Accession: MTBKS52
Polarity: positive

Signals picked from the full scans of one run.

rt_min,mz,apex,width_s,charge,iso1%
4.21,110.025,1.0e1,4,-,-
4.21,241.894,8.1e0,4,-,-
4.21,124.961,5.1e0,6,-,-
4.23,115.969,1.8e1,8,-,-
4.23,114.972,8.4e0,10,-,-
4.24,758.223,7.1e0,6,-,-
4.25,155.007,3.5e1,8,-,-
4.25,126.973,7.1e0,4,-,-
4.28,633.137,2.6e1,3,-,-
4.28,618.145,1.7e1,3,-,-
4.28,738.096,6.1e0,4,-,-
4.29,650.084,3.4e1,3,-,-
4.29,598.015,1.8e1,4,-,-
4.29,100.513,1.3e1,9,-,-
4.30,325.054,2.3e1,3,-,-
4.30,351.006,6.1e0,3,-,-
4.31,110.021,1.5e1,30,-,-
4.32,279.180,2.7e1,3,-,-
4.32,593.157,2.3e1,5,-,-
4.32,112.021,1.8e1,7,-,-
4.33,145.936,1.3e1,4,-,-
4.34,815.239,1.3e1,4,-,-
4.35,115.970,1.8e1,4,-,-
4.35,100.510,1.2e1,5,-,-
4.36,142.964,1.1e1,9,-,-
4.36,155.002,4.1e1,7,-,-
4.36,186.962,3.1e1,9,-,-
4.37,111.022,3.9e1,20,-,-
4.38,105.033,2.2e1,3,-,-
4.38,100.012,5.1e0,4,-,-
4.39,102.094,3.1e1,30,-,-
4.39,613.168,8.1e0,5,-,-
4.39,126.972,7.4e0,4,-,-
4.40,664.085,3.4e1,4,1,65
4.40,158.000,7.1e0,3,-,-
4.41,177.064,2.0e1,4,-,-
4.41,647.166,3.5e1,4,-,-
4.41,629.214,3.3e1,3,-,-
4.41,155.979,6.1e0,4,-,-
4.42,421.068,3.0e1,4,-,-
